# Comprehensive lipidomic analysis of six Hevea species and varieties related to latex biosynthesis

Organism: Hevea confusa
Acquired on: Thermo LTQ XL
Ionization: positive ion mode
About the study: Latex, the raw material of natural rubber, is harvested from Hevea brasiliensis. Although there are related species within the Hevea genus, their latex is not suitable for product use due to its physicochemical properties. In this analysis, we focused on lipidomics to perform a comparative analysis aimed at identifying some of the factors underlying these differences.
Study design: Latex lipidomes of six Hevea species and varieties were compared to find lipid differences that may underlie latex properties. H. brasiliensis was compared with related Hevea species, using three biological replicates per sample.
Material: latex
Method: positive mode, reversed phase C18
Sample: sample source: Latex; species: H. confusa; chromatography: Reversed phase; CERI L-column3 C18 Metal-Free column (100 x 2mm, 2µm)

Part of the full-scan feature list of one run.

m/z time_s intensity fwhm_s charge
295.1 1723 6.2e3 57 -
639.1 1723 4.4e3 29 -
783.4 1727 5.2e3 49 -
1260.6 1727 4.3e3 24 -
1235.9 1731 8.4e3 16 -
714.7 1731 3.8e3 41 -
369.1 1735 7.5e3 49 -
923.9 1735 4.8e3 20 -
1210.9 1740 8.0e3 37 -
885.3 1740 7.3e3 230 -
431.3 1740 5.1e3 24 -
1509.9 1744 7.6e3 36 -
1383.3 1748 8.2e3 33 -
1285.9 1748 6.9e3 45 -
249.1 1748 6.7e3 193 -
341.1 1748 6.4e3 49 -
597.3 1752 4.0e3 61 -
1534.9 1760 7.9e3 20 -
1597.5 1760 6.0e3 16 -
964.9 1764 8.6e3 28 1
341.1 1768 8.3e3 36 -
281.1 1768 7.6e3 109 -
687.2 1768 6.9e3 259 -
299.1 1772 6.0e3 174 -
519.1 1772 5.0e3 45 -
647.5 1772 4.9e3 56 -
1575.4 1776 7.8e3 16 -
746.3 1780 6.0e3 69 -
1146.6 1780 4.3e3 48 -
1096.3 1784 6.1e3 36 -
790.2 1784 4.4e3 24 -
1031.5 1784 4.2e3 87 -
1529.3 1788 5.7e3 20 1
1012.5 1788 4.1e3 32 -
487.3 1792 5.1e3 129 -
431.3 1792 4.2e3 65 -
1247.1 1796 7.4e3 16 -
1556.3 1796 6.1e3 28 -
331.2 1804 7.8e3 121 -
1303.2 1804 5.4e3 32 -
639.2 1804 4.6e3 24 -
1002.3 1808 3.9e3 65 -
746.3 1816 4.3e3 66 -
225.0 1816 4.3e3 45 -
519.1 1816 4.0e3 32 -
1012.5 1820 4.7e3 48 -
1260.6 1820 4.7e3 61 -
341.1 1824 5.8e3 36 -
1096.3 1824 4.0e3 37 -
349.2 1828 5.5e3 65 -
790.3 1828 4.2e3 28 -
331.2 1832 6.7e3 49 -
1191.2 1832 3.0e3 20 -
341.1 1841 6.3e3 32 -
503.2 1841 4.1e3 56 -
639.2 1841 3.8e3 29 -
790.4 1849 6.9e3 35 -
905.2 1849 3.7e3 40 -
481.9 1855 8.6e3 12 -
404.8 1855 7.6e3 8 -
705.6 1855 7.2e3 29 -
527.9 1855 6.4e3 11 -
466.9 1855 5.5e3 22 -
359.8 1855 3.7e3 16 -
464.8 1855 3.1e3 12 -
519.2 1859 8.6e3 31 -
699.6 1859 7.3e3 19 1
423.8 1859 4.1e3 15 -
378.9 1859 3.4e3 12 -
467.8 1859 2.9e3 17 -
330.8 1861 4.7e3 15 -
401.1 1861 4.0e3 27 -
792.2 1865 5.2e3 20 -
219.2 1865 3.4e3 6 -
359.0 1866 7.2e3 20 -
225.0 1866 3.1e3 18 -
341.1 1867 6.1e3 7 -
1146.6 1867 3.4e3 30 -
219.2 1868 5.4e3 16 -
683.6 1868 3.9e3 5 -
745.3 1870 4.4e3 12 -
699.6 1870 4.0e3 7 -
905.2 1870 2.6e3 12 -
401.1 1871 4.2e3 22 -
371.1 1871 2.7e3 12 -
519.2 1872 8.3e3 12 -
349.2 1872 2.9e3 20 -
497.2 1873 4.6e3 21 -
355.1 1873 8.6e3 58 -
415.1 1873 5.0e3 16 -
767.3 1874 5.1e3 42 -
664.5 1875 4.4e3 18 -
249.1 1875 2.8e3 7 -
466.8 1876 8.3e3 8 -
330.8 1876 6.9e3 24 -
341.1 1879 6.6e3 11 -
344.9 1880 2.5e3 8 -
209.1 1881 3.1e3 12 -
363.8 1883 5.4e3 15 -
481.9 1884 9.1e3 7 -
361.0 1884 7.2e3 18 -
341.1 1886 5.4e3 7 -
415.1 1886 2.9e3 8 -
519.2 1886 6.9e3 9 -
227.0 1887 4.7e3 27 -
281.2 1887 2.9e3 5 -
603.5 1889 2.8e3 8 -
281.1 1891 4.4e3 6 -
223.1 1892 3.6e3 13 -
1258.6 1892 3.1e3 7 -
281.1 1895 3.3e3 50 -
1311.9 1895 1.9e3 4 -
341.1 1896 6.6e3 16 -
401.1 1896 3.9e3 16 -
209.1 1896 2.1e3 6 -
519.2 1897 6.2e3 15 -
497.2 1897 2.7e3 7 -
1146.6 1903 2.5e3 23 -
359.0 1904 5.3e3 16 -
221.1 1904 3.6e3 22 -
603.5 1904 3.1e3 13 -
1181.1 1904 2.0e3 5 -
359.8 1906 2.6e3 5 -
363.8 1906 2.3e3 6 -
408.8 1908 8.3e3 6 -
513.8 1908 7.5e3 6 -
330.8 1908 3.3e3 4 -
466.9 1908 2.9e3 6 -
341.1 1910 6.5e3 4 -
415.1 1910 3.6e3 20 -
223.1 1910 2.5e3 8 -
359.0 1915 5.0e3 27 -
341.1 1917 5.2e3 6 -
603.5 1917 3.6e3 8 -
203.1 1917 2.2e3 5 -
223.0 1922 2.6e3 8 -
355.1 1922 7.2e3 24 -
341.1 1922 4.7e3 7 -
605.6 1922 2.9e3 16 -
209.1 1922 2.9e3 15 -
601.5 1922 2.1e3 12 -
1146.6 1926 2.4e3 13 -
603.5 1927 3.2e3 11 -
219.2 1927 3.1e3 5 -
223.1 1927 2.4e3 6 -
225.0 1928 2.3e3 7 -
341.1 1930 4.1e3 8 -
519.2 1931 2.7e3 9 -
203.2 1931 1.9e3 10 -
415.0 1936 5.7e3 34 -
603.5 1936 4.2e3 22 -
223.1 1936 2.2e3 6 -
341.1 1937 5.2e3 4 -
415.1 1937 2.1e3 6 -
601.5 1938 2.4e3 4 -
288.9 1938 2.0e3 10 -
359.0 1941 5.5e3 14 -
221.1 1941 3.1e3 5 -
219.2 1942 2.7e3 10 -
225.0 1943 2.1e3 6 -
341.1 1943 4.2e3 6 -
605.5 1943 2.7e3 20 -
219.2 1943 2.0e3 4 -
355.1 1945 8.3e3 30 -
221.1 1947 3.3e3 6 -
415.1 1947 2.0e3 10 -
401.1 1950 2.5e3 10 -
288.9 1951 2.6e3 12 -
350.9 1951 1.9e3 10 -
299.1 1952 5.1e3 9 -
341.1 1952 4.3e3 9 -
503.1 1953 3.9e3 38 -
221.1 1953 3.0e3 15 -
601.5 1953 2.2e3 8 -
281.1 1954 3.1e3 11 -
209.8 1957 1.3e3 5 -
341.1 1957 5.1e3 9 -
1146.6 1958 2.8e3 27 -
281.1 1960 3.8e3 15 -
1181.1 1963 2.1e3 8 -
288.9 1964 2.2e3 10 -
355.1 1964 8.1e3 34 -
221.0 1964 3.0e3 14 -
401.1 1964 2.0e3 8 -
1106.6 1966 4.0e3 46 -
603.5 1966 2.5e3 5 -
1163.7 1966 2.0e3 6 -
341.1 1966 4.1e3 6 -
416.0 1967 2.4e3 10 -
219.2 1968 2.8e3 15 -
350.9 1969 2.9e3 7 -
209.0 1971 1.9e3 4 -
603.5 1972 2.3e3 4 -
282.9 1974 2.4e3 6 -
281.1 1975 3.9e3 23 -
341.1 1976 3.7e3 9 -
203.2 1976 2.2e3 5 -
503.1 1979 3.4e3 19 -
281.1 1979 2.8e3 9 -
429.1 1980 4.5e3 38 -
